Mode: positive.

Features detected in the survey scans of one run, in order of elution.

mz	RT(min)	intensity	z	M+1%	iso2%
159.968	10.67	1.4e1	-	-	-
733.296	10.67	1.2e1	-	-	-
492.277	10.68	1.9e1	-	-	-
100.012	10.68	1.3e1	-	-	-
165.984	10.68	1.2e1	-	-	-
169.983	10.69	1.6e1	-	-	-
366.148	10.69	1.4e1	-	-	-
110.519	10.69	7.1e0	-	-	-
113.014	10.70	1.1e1	-	-	-
143.965	10.71	1.7e1	-	-	-
337.254	10.71	5.1e0	-	-	-
158.006	10.71	2.8e1	-	-	-
701.351	10.71	1.6e1	-	-	-
171.993	10.72	7.1e0	-	-	-
156.986	10.73	1.6e1	-	-	-
114.970	10.73	1.0e1	-	-	-
144.980	10.73	8.7e0	-	-	-
184.990	10.74	2.4e1	-	-	-
102.015	10.74	8.1e0	-	-	-
695.401	10.75	2.7e1	-	-	-
111.983	10.75	2.2e1	-	-	-
367.649	10.75	1.5e1	-	-	-
261.225	10.76	3.4e1	-	-	-
115.965	10.76	2.9e1	-	-	-
731.294	10.76	3.9e1	-	-	-
100.509	10.76	3.1e1	-	-	-
515.326	10.77	2.1e1	-	-	-
169.977	10.77	1.3e1	-	-	-
595.283	10.78	1.6e1	-	-	-
184.984	10.79	2.5e1	-	-	-
458.262	10.79	7.1e0	-	-	-
477.281	10.82	2.6e1	-	-	-
333.163	10.84	8.1e0	-	-	-
101.072	10.85	1.6e1	-	-	-
156.989	10.85	1.5e1	-	-	-
117.932	10.87	1.0e1	-	-	-
102.014	10.87	6.5e0	-	-	-
143.964	10.87	2.3e1	-	-	-
112.972	10.87	8.1e0	-	-	-
139.988	10.88	3.7e1	-	-	-
111.983	10.88	1.9e1	-	-	-
169.982	10.88	1.4e1	-	-	-
163.991	10.88	1.0e1	-	-	-
117.960	10.89	1.0e1	-	-	-
412.203	10.89	8.1e0	-	-	-
112.520	10.90	1.5e1	-	-	-
100.014	10.90	1.1e1	-	-	-
617.224	10.90	9.1e0	-	-	-
391.302	10.90	7.1e0	-	-	-
182.970	10.92	1.7e1	-	-	-
114.969	10.93	9.2e0	-	-	-
186.959	10.93	4.1e1	-	-	-
130.009	10.93	1.5e1	-	-	-
199.986	10.93	8.2e0	-	-	-
128.952	10.95	4.0e1	-	-	-
143.958	10.95	2.0e1	-	-	-
164.001	10.95	8.6e0	-	-	-
102.509	10.95	7.1e0	-	-	-
110.519	10.95	6.1e0	-	-	-
527.244	10.96	1.2e1	-	-	-
144.988	10.96	6.6e0	-	-	-
139.991	10.97	3.3e1	-	-	-
241.887	10.97	1.8e1	-	-	-
558.173	10.97	9.1e0	-	-	-
331.141	10.98	1.0e1	-	-	-
334.247	10.98	2.6e1	-	-	-
505.255	11.00	3.0e1	-	-	-
112.516	11.01	1.6e1	-	-	-
143.046	11.01	5.1e0	-	-	-
139.987	11.02	4.0e1	-	-	-
100.011	11.02	1.4e1	-	-	-
330.125	11.02	6.1e0	-	-	-
595.289	11.03	5.1e0	-	-	-
151.978	11.04	6.1e0	-	-	-
171.987	11.04	5.5e0	-	-	-
115.966	11.05	2.5e1	-	-	-
145.931	11.05	8.7e0	-	-	-
184.984	11.08	2.5e1	-	-	-
351.158	11.08	1.1e1	-	-	-
157.999	11.09	2.1e1	-	-	-
113.015	11.09	1.7e1	-	-	-
110.019	11.10	4.4e1	-	-	-
130.004	11.10	1.1e1	-	-	-
233.151	11.11	8.1e0	-	-	-
259.206	11.11	8.1e0	-	-	-
128.953	11.12	3.3e1	-	-	-
479.294	11.12	3.3e1	-	-	-
577.280	11.12	2.8e1	-	-	-
112.518	11.12	1.6e1	-	-	-
279.231	11.12	7.3e0	-	-	-
632.202	11.13	2.2e1	-	-	-
169.978	11.13	1.3e1	-	-	-
141.959	11.14	3.8e1	-	-	-
633.193	11.14	2.3e1	-	-	-
337.275	11.14	2.1e1	-	-	-
558.156	11.15	8.8e0	-	-	-
301.210	11.15	7.1e0	-	-	-
130.967	11.16	3.3e1	-	-	-
111.521	11.16	3.1e1	-	-	-
635.198	11.16	2.8e1	-	-	-
633.220	11.17	2.1e1	-	-	-
241.895	11.17	1.8e1	-	-	-
527.235	11.18	1.1e1	-	-	-
634.195	11.18	1.0e1	-	-	-
159.967	11.18	9.1e0	-	-	-
561.271	11.20	1.8e1	-	-	-
139.989	11.20	3.7e1	-	-	-
141.004	11.21	1.4e1	-	-	-
497.312	11.22	2.2e1	-	-	-
101.506	11.22	1.1e1	-	-	-
130.972	11.23	3.1e1	-	-	-
115.967	11.23	2.9e1	-	-	-
143.960	11.24	2.2e1	-	-	-
261.221	11.24	2.1e1	-	-	-
241.877	11.25	1.4e1	-	-	-
637.202	11.25	1.3e1	-	-	-
169.974	11.25	1.3e1	-	-	-
130.009	11.25	1.0e1	-	-	-
165.981	11.25	1.0e1	-	-	-
499.311	11.25	6.1e0	-	-	-
126.957	11.26	6.1e0	-	-	-
114.971	11.26	6.1e0	-	-	-
100.013	11.27	9.1e0	-	-	-
154.991	11.28	2.5e1	-	-	-
182.972	11.28	2.0e1	-	-	-
111.519	11.30	2.0e1	-	-	-
535.226	11.30	6.1e0	-	-	-
261.215	11.31	2.1e1	-	-	-
111.982	11.31	1.5e1	-	-	-
114.019	11.31	5.1e0	-	-	-
469.236	11.31	4.4e1	-	-	-
505.253	11.31	3.3e1	-	-	-
337.270	11.32	2.8e1	-	-	-
140.998	11.32	1.8e1	-	-	-
469.127	11.33	1.1e1	-	-	-
110.515	11.33	6.1e0	-	-	-
337.279	11.34	2.8e1	-	-	-
620.267	11.36	9.1e0	-	-	-
102.011	11.36	7.1e0	-	-	-
100.011	11.37	1.0e1	-	-	-
114.015	11.37	6.1e0	-	-	-
113.017	11.37	2.1e1	-	-	-
982.558	11.37	1.1e1	-	-	-
638.204	11.37	7.1e0	-	-	-
138.982	11.38	8.1e0	-	-	-
186.956	11.39	4.1e1	-	-	-
184.988	11.40	2.8e1	-	-	-
527.248	11.40	1.7e1	-	-	-
279.122	11.40	6.1e0	-	-	-
130.971	11.41	2.4e1	-	-	-
101.073	11.41	1.0e1	-	-	-
159.964	11.41	9.1e0	-	-	-
288.633	11.42	1.5e1	-	-	-
287.633	11.42	2.0e1	-	-	-
542.314	11.42	1.5e1	-	-	-
635.205	11.43	4.4e1	-	-	-
632.197	11.43	3.5e1	-	-	-
452.244	11.43	3.1e1	-	-	-
287.129	11.43	1.2e1	-	-	-
634.208	11.44	1.5e1	-	-	-
144.982	11.44	9.2e0	-	-	-
141.963	11.45	4.8e1	-	-	-
637.194	11.45	2.5e1	-	-	-
634.190	11.45	1.7e1	-	-	-
482.329	11.45	6.1e0	-	-	-
619.255	11.46	1.5e1	-	-	-
334.254	11.46	1.2e1	-	-	-
355.280	11.46	1.2e1	-	-	-
469.242	11.47	3.5e1	-	-	-
113.014	11.48	1.2e1	-	-	-
546.359	11.48	2.7e1	-	-	-
157.999	11.48	1.8e1	-	-	-
469.232	11.49	3.2e1	-	-	-
696.424	11.49	6.1e0	-	-	-
560.384	11.50	2.8e1	-	-	-
568.233	11.51	2.6e1	-	-	-
507.261	11.51	2.0e1	-	-	-
126.966	11.51	6.1e0	-	-	-
143.966	11.52	2.2e1	-	-	-
561.276	11.52	1.4e1	-	-	-
309.032	11.52	6.2e0	-	-	-
101.012	11.53	6.1e0	-	-	-
101.510	11.53	5.8e0	-	-	-
553.274	11.53	1.2e1	-	-	-
117.965	11.53	1.1e1	-	-	-
140.992	11.54	2.0e1	-	-	-
337.277	11.55	4.5e1	-	-	-
110.523	11.56	6.0e0	-	-	-
128.954	11.57	3.2e1	-	-	-
114.973	11.57	9.1e0	-	-	-
286.112	11.57	7.1e0	-	-	-
143.963	11.58	2.6e1	-	-	-
635.211	11.58	1.6e1	-	-	-
223.995	11.58	1.0e1	-	-	-
124.957	11.59	8.1e0	-	-	-
263.238	11.59	8.1e0	-	-	-
130.013	11.59	1.5e1	-	-	-
258.893	11.59	8.2e0	-	-	-
100.009	11.60	1.1e1	-	-	-
137.967	11.60	1.0e1	-	-	-
